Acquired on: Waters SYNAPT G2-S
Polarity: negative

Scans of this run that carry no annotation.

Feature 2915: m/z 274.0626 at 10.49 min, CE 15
high (50-100%): m/z 255.050; 94.982
mid (10-50%): m/z 237.041; 197.136; 134.958; 260.134; 225.183; 213.147; 258.931; 235.027

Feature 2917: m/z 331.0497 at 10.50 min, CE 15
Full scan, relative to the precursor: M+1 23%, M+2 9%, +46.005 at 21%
high (50-100%): m/z 313.039; 331.050; 285.056; 194.922
mid (10-50%): m/z 152.972; 241.067; 314.038; 194.960; 134.957; 212.022

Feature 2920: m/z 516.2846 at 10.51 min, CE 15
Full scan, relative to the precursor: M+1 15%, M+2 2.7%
high (50-100%): m/z 516.285
low (0-10%): m/z 54.919; 136.852; 231.119; 493.160; 410.311; 425.422; 339.939; 148.981; 101.898

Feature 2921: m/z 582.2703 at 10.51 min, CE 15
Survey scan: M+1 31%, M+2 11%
high (50-100%): m/z 514.283
mid (10-50%): m/z 515.287; 516.287
low (0-10%): m/z 582.273; 376.340

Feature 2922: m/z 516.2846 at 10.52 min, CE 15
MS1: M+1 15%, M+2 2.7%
high (50-100%): m/z 516.284
low (0-10%): m/z 296.018

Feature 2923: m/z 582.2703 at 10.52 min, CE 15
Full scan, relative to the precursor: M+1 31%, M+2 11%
high (50-100%): m/z 514.283
mid (10-50%): m/z 515.286
low (0-10%): m/z 516.285

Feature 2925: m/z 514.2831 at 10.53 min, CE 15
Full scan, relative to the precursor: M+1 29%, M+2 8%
high (50-100%): m/z 514.283
low (0-10%): m/z 514.378

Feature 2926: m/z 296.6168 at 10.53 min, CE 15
high (50-100%): m/z 96.960; 98.958
mid (10-50%): m/z 79.957; 167.984; 171.100; 251.021; 124.005; 240.163; 268.941; 149.100

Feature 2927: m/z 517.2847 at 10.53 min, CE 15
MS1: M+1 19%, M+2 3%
high (50-100%): m/z 517.287
low (0-10%): m/z 321.746; 192.142; 313.945; 409.196; 515.284

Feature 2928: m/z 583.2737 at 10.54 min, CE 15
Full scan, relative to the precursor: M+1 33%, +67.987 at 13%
high (50-100%): m/z 514.282; 515.286
mid (10-50%): m/z 516.288
low (0-10%): m/z 516.278

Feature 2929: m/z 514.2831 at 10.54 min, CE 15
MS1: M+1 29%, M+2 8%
high (50-100%): m/z 514.282
low (0-10%): m/z 514.377

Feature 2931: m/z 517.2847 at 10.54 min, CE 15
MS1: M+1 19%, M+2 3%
high (50-100%): m/z 517.285
low (0-10%): m/z 185.117; 515.291; 455.138; 475.097; 445.140; 326.156; 435.659; 473.076

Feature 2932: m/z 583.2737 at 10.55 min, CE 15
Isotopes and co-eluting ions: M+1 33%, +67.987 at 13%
high (50-100%): m/z 514.284; 515.287
low (0-10%): m/z 516.276; 516.290; 181.055; 380.008; 394.812; 317.191

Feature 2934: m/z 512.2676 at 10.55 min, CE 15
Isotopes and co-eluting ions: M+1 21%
high (50-100%): m/z 512.267
mid (10-50%): m/z 140.060; 128.961; 124.008; 135.968; 184.949; 147.014; 256.837; 166.068; 202.182

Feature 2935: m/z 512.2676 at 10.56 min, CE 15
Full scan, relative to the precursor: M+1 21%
high (50-100%): m/z 512.269
mid (10-50%): m/z 272.969; 124.009; 124.003
low (0-10%): m/z 106.981; 496.280; 412.281; 494.104; 493.099; 424.458

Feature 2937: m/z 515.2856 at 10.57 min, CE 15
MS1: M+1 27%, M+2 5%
high (50-100%): m/z 515.285
mid (10-50%): m/z 312.838; 240.037
low (0-10%): m/z 77.934; 198.166; 352.698; 88.975; 303.797; 195.076; 275.215

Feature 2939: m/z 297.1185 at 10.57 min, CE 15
high (50-100%): m/z 297.118; 96.961
mid (10-50%): m/z 124.010; 98.956; 281.122; 209.063; 281.241; 229.038; 96.965; 106.983

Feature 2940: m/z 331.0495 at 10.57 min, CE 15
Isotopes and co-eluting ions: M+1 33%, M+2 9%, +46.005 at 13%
high (50-100%): m/z 194.925; 331.049; 313.037; 241.065; 210.957
mid (10-50%): m/z 150.989; 311.022; 194.959; 315.019; 212.952

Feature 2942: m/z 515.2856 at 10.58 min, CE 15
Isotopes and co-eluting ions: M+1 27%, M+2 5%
high (50-100%): m/z 515.286
low (0-10%): m/z 124.006; 162.894; 513.763; 419.880; 456.959; 496.278; 430.332; 474.990; 86.976

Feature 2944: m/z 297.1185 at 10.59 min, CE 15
high (50-100%): m/z 297.116
mid (10-50%): m/z 96.960; 79.959; 96.963; 178.963; 219.178; 280.173; 124.008; 204.148; 195.177

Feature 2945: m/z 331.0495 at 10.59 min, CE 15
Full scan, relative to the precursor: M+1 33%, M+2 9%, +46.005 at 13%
high (50-100%): m/z 285.054; 331.047; 210.955
mid (10-50%): m/z 152.969; 207.970; 209.949; 241.064; 220.092; 114.122; 151.994

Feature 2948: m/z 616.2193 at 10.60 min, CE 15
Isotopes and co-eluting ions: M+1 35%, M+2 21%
high (50-100%): m/z 616.221
mid (10-50%): m/z 496.271; 163.119; 200.950; 392.765; 179.172; 342.365; 192.060; 248.902; 497.275

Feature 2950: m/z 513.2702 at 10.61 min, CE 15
high (50-100%): m/z 513.271
low (0-10%): m/z 494.094; 124.010; 495.093; 398.263; 408.008; 510.859; 306.057; 416.474; 422.210

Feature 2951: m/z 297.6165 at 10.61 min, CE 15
high (50-100%): m/z 96.960
mid (10-50%): m/z 124.008; 79.959; 95.952
low (0-10%): m/z 79.956; 98.956; 155.990; 106.979; 119.046; 134.955

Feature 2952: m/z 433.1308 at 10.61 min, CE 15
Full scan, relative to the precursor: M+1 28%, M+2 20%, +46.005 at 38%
high (50-100%): m/z 433.132; 124.008; 415.123; 255.053
mid (10-50%): m/z 237.042; 298.013; 177.039; 234.933; 313.036; 167.071

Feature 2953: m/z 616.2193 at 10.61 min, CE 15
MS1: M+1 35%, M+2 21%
high (50-100%): m/z 616.220
mid (10-50%): m/z 496.272
low (0-10%): m/z 497.275; 241.012; 495.260; 152.996; 498.276

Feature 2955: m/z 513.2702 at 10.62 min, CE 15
high (50-100%): m/z 513.271
low (0-10%): m/z 494.095; 495.092; 392.016; 158.892; 156.895; 497.552; 369.365; 366.282; 391.086

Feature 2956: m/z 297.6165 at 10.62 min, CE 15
high (50-100%): m/z 96.961; 124.007
mid (10-50%): m/z 106.981; 98.955; 79.958; 118.067
low (0-10%): m/z 238.168; 218.044; 211.076; 181.034

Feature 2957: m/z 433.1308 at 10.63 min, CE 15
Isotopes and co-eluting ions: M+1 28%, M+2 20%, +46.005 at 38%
high (50-100%): m/z 433.131
mid (10-50%): m/z 255.052; 415.119; 346.227; 315.056; 314.040; 280.955; 303.111; 206.119
low (0-10%): m/z 273.087

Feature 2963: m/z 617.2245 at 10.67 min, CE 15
high (50-100%): m/z 617.223
mid (10-50%): m/z 496.272; 497.277
low (0-10%): m/z 498.269; 499.273; 418.117

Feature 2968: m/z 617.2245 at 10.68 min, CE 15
high (50-100%): m/z 617.225; 496.271
mid (10-50%): m/z 497.277; 498.274

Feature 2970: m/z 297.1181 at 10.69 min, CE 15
high (50-100%): m/z 297.118; 96.960
mid (10-50%): m/z 272.709; 292.678; 94.122; 252.245; 293.329; 124.008; 180.832; 160.135

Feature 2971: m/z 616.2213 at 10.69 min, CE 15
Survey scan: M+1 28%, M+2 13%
high (50-100%): m/z 616.221
mid (10-50%): m/z 496.272
low (0-10%): m/z 497.275; 498.277; 269.783

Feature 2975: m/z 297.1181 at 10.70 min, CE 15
high (50-100%): m/z 297.118
mid (10-50%): m/z 96.960; 124.007; 79.957
low (0-10%): m/z 98.954; 106.983; 106.979; 108.024; 125.010; 173.949

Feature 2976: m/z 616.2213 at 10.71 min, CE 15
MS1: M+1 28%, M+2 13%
high (50-100%): m/z 616.221
mid (10-50%): m/z 496.273; 497.277
low (0-10%): m/z 498.274; 96.961

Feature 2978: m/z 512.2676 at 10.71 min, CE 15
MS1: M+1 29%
high (50-100%): m/z 512.267
low (0-10%): m/z 494.101; 493.096; 495.105; 124.008; 330.242; 312.793; 495.096; 115.022; 496.266

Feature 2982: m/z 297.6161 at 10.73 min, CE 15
high (50-100%): m/z 96.960
mid (10-50%): m/z 124.007; 98.956; 106.980
low (0-10%): m/z 97.961; 80.967; 183.141; 108.986; 125.009; 95.049

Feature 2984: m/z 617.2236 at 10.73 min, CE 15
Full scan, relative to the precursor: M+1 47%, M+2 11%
high (50-100%): m/z 617.224; 496.273
mid (10-50%): m/z 497.273
low (0-10%): m/z 498.269; 498.283

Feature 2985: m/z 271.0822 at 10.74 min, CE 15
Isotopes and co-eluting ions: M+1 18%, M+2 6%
high (50-100%): m/z 150.988; 253.071; 134.958
mid (10-50%): m/z 151.988; 177.076; 161.043; 255.053; 237.039; 255.156; 175.057

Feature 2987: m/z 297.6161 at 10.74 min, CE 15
high (50-100%): m/z 96.960
mid (10-50%): m/z 124.008; 79.958; 106.980; 98.956
low (0-10%): m/z 245.141

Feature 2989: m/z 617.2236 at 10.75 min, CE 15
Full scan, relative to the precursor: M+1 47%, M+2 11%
high (50-100%): m/z 617.223; 496.272
mid (10-50%): m/z 497.274; 498.274
low (0-10%): m/z 303.233

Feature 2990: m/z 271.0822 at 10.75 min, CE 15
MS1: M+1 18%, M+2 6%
high (50-100%): m/z 150.989; 253.072; 134.957
mid (10-50%): m/z 177.074; 119.932; 254.073; 75.995; 161.044; 134.994; 237.040

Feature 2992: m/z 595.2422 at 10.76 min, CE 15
high (50-100%): m/z 514.283; 515.286
mid (10-50%): m/z 516.285
low (0-10%): m/z 231.944; 259.815; 329.402; 255.235; 233.936

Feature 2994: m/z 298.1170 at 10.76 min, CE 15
high (50-100%): m/z 96.961; 298.119
mid (10-50%): m/z 98.956; 124.007; 79.958; 106.980; 125.083; 229.149
low (0-10%): m/z 266.963; 239.197

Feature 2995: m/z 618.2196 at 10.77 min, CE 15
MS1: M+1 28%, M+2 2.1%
high (50-100%): m/z 618.219
mid (10-50%): m/z 497.277; 496.272; 498.273
low (0-10%): m/z 303.231; 573.325; 305.249; 575.344; 582.745; 499.281

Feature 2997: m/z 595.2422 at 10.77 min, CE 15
high (50-100%): m/z 514.283; 515.286
mid (10-50%): m/z 516.284
low (0-10%): m/z 281.248

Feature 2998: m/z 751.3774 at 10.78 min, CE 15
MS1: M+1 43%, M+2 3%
high (50-100%): m/z 751.376
mid (10-50%): m/z 575.345; 616.221; 576.348
low (0-10%): m/z 113.024; 617.215; 576.338; 575.363; 577.354; 115.002

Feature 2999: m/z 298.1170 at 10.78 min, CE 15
high (50-100%): m/z 96.961; 298.115
mid (10-50%): m/z 79.956; 106.981; 124.008
low (0-10%): m/z 173.133; 265.214; 125.007; 98.960; 296.137

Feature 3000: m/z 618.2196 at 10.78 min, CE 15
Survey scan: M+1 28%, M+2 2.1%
high (50-100%): m/z 618.220
mid (10-50%): m/z 497.276; 498.270; 303.233; 496.272
low (0-10%): m/z 305.250; 573.329; 498.290; 152.997; 575.354

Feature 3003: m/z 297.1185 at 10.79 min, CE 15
high (50-100%): m/z 297.118
mid (10-50%): m/z 96.961; 211.823; 264.239; 124.007; 235.832; 106.981; 79.957; 58.909; 104.873

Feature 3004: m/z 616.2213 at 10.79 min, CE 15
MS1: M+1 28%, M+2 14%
high (50-100%): m/z 616.221
mid (10-50%): m/z 496.273; 497.276
low (0-10%): m/z 280.710; 498.278

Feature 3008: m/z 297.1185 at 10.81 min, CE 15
high (50-100%): m/z 297.119; 96.960
mid (10-50%): m/z 124.008; 79.958; 106.981
low (0-10%): m/z 97.959

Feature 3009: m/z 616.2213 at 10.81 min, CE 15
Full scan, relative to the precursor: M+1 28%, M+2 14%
high (50-100%): m/z 616.221
mid (10-50%): m/z 496.272
low (0-10%): m/z 497.276; 498.269; 498.281

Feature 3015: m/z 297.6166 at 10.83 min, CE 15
high (50-100%): m/z 96.960
mid (10-50%): m/z 124.007; 106.981; 244.798
low (0-10%): m/z 175.887; 98.955; 79.958; 126.004

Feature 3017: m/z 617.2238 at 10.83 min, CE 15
high (50-100%): m/z 617.224; 496.273
mid (10-50%): m/z 497.275; 498.272
low (0-10%): m/z 303.233

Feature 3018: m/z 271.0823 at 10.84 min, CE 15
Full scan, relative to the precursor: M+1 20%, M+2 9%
high (50-100%): m/z 150.989; 253.073; 134.957
mid (10-50%): m/z 209.192; 177.073; 271.081; 118.965; 254.071; 255.052; 237.042

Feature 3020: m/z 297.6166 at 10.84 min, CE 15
high (50-100%): m/z 96.960
mid (10-50%): m/z 106.981
low (0-10%): m/z 98.955; 124.008; 267.939; 79.958; 80.966; 224.934

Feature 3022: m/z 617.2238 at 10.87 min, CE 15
high (50-100%): m/z 617.223; 496.271
mid (10-50%): m/z 497.275; 498.275
low (0-10%): m/z 96.960; 152.995; 303.231; 575.347

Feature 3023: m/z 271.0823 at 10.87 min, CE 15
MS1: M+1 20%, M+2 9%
high (50-100%): m/z 253.071; 150.990; 177.074
mid (10-50%): m/z 254.070; 118.962; 134.958; 254.076; 175.056; 161.043; 255.072

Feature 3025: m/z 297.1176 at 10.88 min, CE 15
high (50-100%): m/z 297.117; 96.960
mid (10-50%): m/z 153.109; 106.980; 52.014; 124.008; 251.206; 55.896; 60.942; 174.217

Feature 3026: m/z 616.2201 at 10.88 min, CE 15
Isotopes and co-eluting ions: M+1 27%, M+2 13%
high (50-100%): m/z 616.220
mid (10-50%): m/z 496.272
low (0-10%): m/z 497.275; 96.961

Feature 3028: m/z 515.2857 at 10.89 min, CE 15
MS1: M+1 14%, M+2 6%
high (50-100%): m/z 515.286
low (0-10%): m/z 124.007; 126.005

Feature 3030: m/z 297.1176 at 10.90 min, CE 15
high (50-100%): m/z 297.118; 96.960
mid (10-50%): m/z 124.007; 106.981
low (0-10%): m/z 98.956; 79.957; 81.954

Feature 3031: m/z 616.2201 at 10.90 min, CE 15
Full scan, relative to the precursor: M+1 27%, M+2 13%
high (50-100%): m/z 616.220
mid (10-50%): m/z 496.271
low (0-10%): m/z 497.275; 498.268

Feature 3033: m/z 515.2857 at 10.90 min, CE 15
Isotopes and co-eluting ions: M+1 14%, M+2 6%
high (50-100%): m/z 515.285
low (0-10%): m/z 124.008

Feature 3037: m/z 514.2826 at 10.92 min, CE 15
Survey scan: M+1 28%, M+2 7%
high (50-100%): m/z 514.282
low (0-10%): m/z 124.007

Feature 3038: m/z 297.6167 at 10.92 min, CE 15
high (50-100%): m/z 96.960
mid (10-50%): m/z 124.006; 106.981
low (0-10%): m/z 79.957; 268.941; 289.111; 190.100; 256.065

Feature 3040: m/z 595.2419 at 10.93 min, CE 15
high (50-100%): m/z 514.282; 515.285
mid (10-50%): m/z 516.285

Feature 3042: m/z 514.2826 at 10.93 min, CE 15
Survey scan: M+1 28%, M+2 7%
high (50-100%): m/z 514.282
low (0-10%): m/z 124.008

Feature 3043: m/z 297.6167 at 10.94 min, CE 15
high (50-100%): m/z 96.960
mid (10-50%): m/z 124.008; 106.981; 79.957
low (0-10%): m/z 98.956; 104.949; 98.965; 186.102; 281.103; 126.004

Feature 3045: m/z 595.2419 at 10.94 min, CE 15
high (50-100%): m/z 514.282; 515.284
mid (10-50%): m/z 516.283
low (0-10%): m/z 281.248

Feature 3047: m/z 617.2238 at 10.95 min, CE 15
high (50-100%): m/z 617.224; 496.272
mid (10-50%): m/z 497.275; 97.859; 612.316
low (0-10%): m/z 452.283; 498.271; 59.973; 69.016; 315.127

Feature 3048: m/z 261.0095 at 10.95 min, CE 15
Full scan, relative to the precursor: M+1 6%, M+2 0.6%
high (50-100%): m/z 218.005
mid (10-50%): m/z 219.008; 261.012; 177.988
low (0-10%): m/z 197.997; 150.000; 218.054; 224.838; 162.018; 113.003

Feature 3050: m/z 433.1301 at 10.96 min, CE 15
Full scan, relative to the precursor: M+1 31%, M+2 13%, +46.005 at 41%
high (50-100%): m/z 433.131
mid (10-50%): m/z 313.039; 297.043; 315.054; 194.959; 314.039; 255.049
low (0-10%): m/z 316.053; 315.060; 78.961

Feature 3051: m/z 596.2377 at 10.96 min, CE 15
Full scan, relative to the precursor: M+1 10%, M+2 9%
high (50-100%): m/z 515.285; 516.283
mid (10-50%): m/z 514.281; 281.248; 517.284; 152.996; 241.011
low (0-10%): m/z 283.259; 282.250; 315.046

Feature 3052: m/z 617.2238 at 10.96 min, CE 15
high (50-100%): m/z 617.224; 496.272
mid (10-50%): m/z 497.275
low (0-10%): m/z 498.268; 498.281; 303.231; 96.959; 573.335

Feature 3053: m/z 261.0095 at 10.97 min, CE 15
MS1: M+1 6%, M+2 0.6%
high (50-100%): m/z 218.005
mid (10-50%): m/z 261.010; 149.997; 151.995; 157.003; 112.002
low (0-10%): m/z 247.123; 177.994; 149.993; 219.010

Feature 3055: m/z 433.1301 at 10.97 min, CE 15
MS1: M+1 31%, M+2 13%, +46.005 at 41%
high (50-100%): m/z 433.131
mid (10-50%): m/z 313.039; 237.038; 297.043; 255.052; 416.120; 194.964; 194.960
low (0-10%): m/z 415.111; 298.042

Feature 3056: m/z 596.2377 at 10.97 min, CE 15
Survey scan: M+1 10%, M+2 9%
high (50-100%): m/z 515.285; 516.284
mid (10-50%): m/z 514.282; 281.249; 283.265; 152.996
low (0-10%): m/z 517.282; 241.011; 315.048; 517.293

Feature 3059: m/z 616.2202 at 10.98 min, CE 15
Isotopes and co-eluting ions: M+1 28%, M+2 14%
high (50-100%): m/z 616.220
mid (10-50%): m/z 496.272
low (0-10%): m/z 497.277; 498.275; 96.960

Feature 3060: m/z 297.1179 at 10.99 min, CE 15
high (50-100%): m/z 297.117; 96.960
mid (10-50%): m/z 79.957
low (0-10%): m/z 124.006; 124.010; 239.205; 106.981; 98.957; 165.004

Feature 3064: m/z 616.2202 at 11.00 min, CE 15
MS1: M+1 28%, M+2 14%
high (50-100%): m/z 616.220
mid (10-50%): m/z 496.271
low (0-10%): m/z 497.276; 498.271

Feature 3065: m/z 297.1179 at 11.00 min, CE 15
high (50-100%): m/z 297.118; 96.960
mid (10-50%): m/z 124.007
low (0-10%): m/z 106.981; 79.956; 243.010; 263.072

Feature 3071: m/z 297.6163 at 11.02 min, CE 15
high (50-100%): m/z 96.960
mid (10-50%): m/z 124.007; 106.981
low (0-10%): m/z 79.957; 98.956; 171.142; 126.003; 289.178; 109.068; 283.198

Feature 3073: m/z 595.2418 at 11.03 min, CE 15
high (50-100%): m/z 514.282
mid (10-50%): m/z 515.285; 516.283
low (0-10%): m/z 281.247; 517.285

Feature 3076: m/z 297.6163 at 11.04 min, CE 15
high (50-100%): m/z 96.960
mid (10-50%): m/z 124.008; 106.981; 79.958; 98.956
low (0-10%): m/z 253.162; 243.088; 234.063; 281.071; 95.953

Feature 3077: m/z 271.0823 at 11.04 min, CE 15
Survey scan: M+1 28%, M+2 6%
high (50-100%): m/z 177.074; 253.071; 134.957; 150.989
mid (10-50%): m/z 151.989; 161.045; 118.962; 237.041; 211.167; 216.102

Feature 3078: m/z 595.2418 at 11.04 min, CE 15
high (50-100%): m/z 514.282; 515.285
mid (10-50%): m/z 516.284
low (0-10%): m/z 281.249

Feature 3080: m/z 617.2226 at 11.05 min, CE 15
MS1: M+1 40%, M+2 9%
high (50-100%): m/z 617.222; 496.271
mid (10-50%): m/z 497.274; 387.772; 220.955; 96.027
low (0-10%): m/z 95.939; 141.042; 498.267; 80.959

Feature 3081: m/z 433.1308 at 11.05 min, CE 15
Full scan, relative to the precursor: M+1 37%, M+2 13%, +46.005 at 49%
high (50-100%): m/z 433.130
mid (10-50%): m/z 255.050; 315.056; 297.044; 416.120; 256.053; 237.042; 314.037
low (0-10%): m/z 194.960; 297.008

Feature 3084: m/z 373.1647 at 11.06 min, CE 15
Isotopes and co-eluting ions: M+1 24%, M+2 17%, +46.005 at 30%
high (50-100%): m/z 177.074
mid (10-50%): m/z 253.074; 175.061; 195.084; 161.043
low (0-10%): m/z 373.167; 254.073; 329.073; 255.071; 94.980

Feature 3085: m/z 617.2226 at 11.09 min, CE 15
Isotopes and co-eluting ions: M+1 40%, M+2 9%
high (50-100%): m/z 617.222; 496.271
mid (10-50%): m/z 497.275
low (0-10%): m/z 498.278; 303.231; 498.268

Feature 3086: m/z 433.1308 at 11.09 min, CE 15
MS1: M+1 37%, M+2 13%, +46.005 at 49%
high (50-100%): m/z 433.131
mid (10-50%): m/z 415.116; 313.038; 255.051; 194.960; 237.042; 416.125; 315.051
low (0-10%): m/z 134.958; 256.052

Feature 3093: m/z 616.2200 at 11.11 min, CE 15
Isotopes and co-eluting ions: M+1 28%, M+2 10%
high (50-100%): m/z 616.221
mid (10-50%): m/z 496.272; 497.275
low (0-10%): m/z 498.274

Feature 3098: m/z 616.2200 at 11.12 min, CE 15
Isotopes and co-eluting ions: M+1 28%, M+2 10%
high (50-100%): m/z 616.221
mid (10-50%): m/z 496.271
low (0-10%): m/z 497.275; 498.281

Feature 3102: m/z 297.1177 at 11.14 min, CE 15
high (50-100%): m/z 297.119; 96.960; 273.014
mid (10-50%): m/z 115.943; 67.083; 55.964; 72.089; 169.199; 96.946; 124.006

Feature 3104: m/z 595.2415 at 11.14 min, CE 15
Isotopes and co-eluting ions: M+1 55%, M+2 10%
high (50-100%): m/z 514.282; 515.285
mid (10-50%): m/z 516.285; 281.247
low (0-10%): m/z 152.995; 517.283

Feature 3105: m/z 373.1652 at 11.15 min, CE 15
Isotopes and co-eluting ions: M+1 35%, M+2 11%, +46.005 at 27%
high (50-100%): m/z 177.074
mid (10-50%): m/z 161.043; 253.069; 254.075; 373.165; 195.088; 179.053
low (0-10%): m/z 196.090; 287.167; 355.150

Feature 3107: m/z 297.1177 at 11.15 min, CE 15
high (50-100%): m/z 297.119; 96.961
mid (10-50%): m/z 124.008; 79.956
low (0-10%): m/z 98.954; 185.155; 98.957; 106.982; 195.121; 280.116

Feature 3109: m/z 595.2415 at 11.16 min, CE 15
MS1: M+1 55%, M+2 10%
high (50-100%): m/z 514.282; 515.286
mid (10-50%): m/z 516.283; 281.249

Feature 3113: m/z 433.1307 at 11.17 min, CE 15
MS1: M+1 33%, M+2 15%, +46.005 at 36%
high (50-100%): m/z 433.132; 157.150; 386.450
mid (10-50%): m/z 57.902; 148.914; 329.116; 377.056; 415.120; 230.833; 72.028

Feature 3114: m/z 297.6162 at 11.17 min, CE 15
high (50-100%): m/z 96.960
mid (10-50%): m/z 124.009; 106.979; 106.983; 208.985
low (0-10%): m/z 210.145; 70.038; 97.116; 224.756; 180.988

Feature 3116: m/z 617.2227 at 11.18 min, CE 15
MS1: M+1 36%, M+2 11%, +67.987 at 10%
high (50-100%): m/z 617.224; 496.272
mid (10-50%): m/z 497.275
low (0-10%): m/z 498.274; 303.232; 152.996; 241.012; 558.662; 305.247; 450.987

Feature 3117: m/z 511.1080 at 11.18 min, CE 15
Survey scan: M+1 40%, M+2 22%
high (50-100%): m/z 493.098; 494.099
mid (10-50%): m/z 495.099; 254.927
low (0-10%): m/z 375.016; 391.011; 496.096; 255.926

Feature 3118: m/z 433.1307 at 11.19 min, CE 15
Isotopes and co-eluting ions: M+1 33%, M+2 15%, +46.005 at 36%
high (50-100%): m/z 433.131
mid (10-50%): m/z 313.035; 237.039; 194.960; 297.007; 187.097; 315.054
low (0-10%): m/z 415.118; 255.050; 195.961

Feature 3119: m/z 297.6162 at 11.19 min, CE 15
high (50-100%): m/z 96.961
mid (10-50%): m/z 184.128
low (0-10%): m/z 126.003; 187.133; 267.822; 124.010; 98.954; 79.957; 124.006; 93.973

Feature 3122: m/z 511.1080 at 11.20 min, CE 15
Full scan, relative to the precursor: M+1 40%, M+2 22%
high (50-100%): m/z 493.098; 494.100
mid (10-50%): m/z 495.095; 254.926; 496.094
low (0-10%): m/z 375.020; 283.258; 256.943; 270.927; 376.019

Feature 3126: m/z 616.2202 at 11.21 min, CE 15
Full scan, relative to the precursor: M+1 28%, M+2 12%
high (50-100%): m/z 616.220
mid (10-50%): m/z 496.272; 497.276
low (0-10%): m/z 96.959

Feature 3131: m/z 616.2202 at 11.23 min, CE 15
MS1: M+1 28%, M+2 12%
high (50-100%): m/z 616.220
mid (10-50%): m/z 496.273; 497.274
low (0-10%): m/z 498.270; 303.235; 573.331; 96.960

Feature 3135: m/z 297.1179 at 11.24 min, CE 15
high (50-100%): m/z 96.960; 297.120; 86.997
mid (10-50%): m/z 173.851; 128.045; 86.091; 198.887; 96.921; 114.010; 86.974

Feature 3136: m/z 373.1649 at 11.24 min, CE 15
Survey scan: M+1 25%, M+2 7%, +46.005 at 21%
high (50-100%): m/z 177.074; 360.815
mid (10-50%): m/z 253.072; 161.042; 373.165; 175.059; 178.075; 174.104; 134.995
low (0-10%): m/z 254.069

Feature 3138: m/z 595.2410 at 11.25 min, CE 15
high (50-100%): m/z 514.282; 515.286
mid (10-50%): m/z 516.282; 281.248
low (0-10%): m/z 241.011; 152.996

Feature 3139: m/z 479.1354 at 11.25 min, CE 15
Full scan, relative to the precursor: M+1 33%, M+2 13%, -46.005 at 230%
high (50-100%): m/z 255.232; 433.132
mid (10-50%): m/z 434.135; 433.121; 313.038; 314.042; 152.994; 315.050; 415.132; 297.045

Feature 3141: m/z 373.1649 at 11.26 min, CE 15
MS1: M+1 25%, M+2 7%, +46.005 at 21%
high (50-100%): m/z 177.073; 178.076
mid (10-50%): m/z 373.165; 195.088; 175.059; 176.059; 254.076; 253.072; 355.153; 134.993

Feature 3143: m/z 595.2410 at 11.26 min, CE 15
high (50-100%): m/z 514.283
mid (10-50%): m/z 515.286; 516.283; 281.248
low (0-10%): m/z 241.011; 517.283; 152.996

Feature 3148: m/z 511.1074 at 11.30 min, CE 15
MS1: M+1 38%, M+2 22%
high (50-100%): m/z 493.099; 494.098
mid (10-50%): m/z 495.096; 254.928
low (0-10%): m/z 373.005; 358.991; 493.150; 282.253; 270.920; 496.109

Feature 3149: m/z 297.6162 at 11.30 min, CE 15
high (50-100%): m/z 96.961
mid (10-50%): m/z 79.958; 211.079
low (0-10%): m/z 213.095; 258.910; 259.903; 255.214; 80.964; 225.963; 211.207

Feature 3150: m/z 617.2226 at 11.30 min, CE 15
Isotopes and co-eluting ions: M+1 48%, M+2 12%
high (50-100%): m/z 617.224; 496.273
mid (10-50%): m/z 497.275; 573.332
low (0-10%): m/z 152.996; 498.279; 574.331; 303.233; 96.961; 498.265
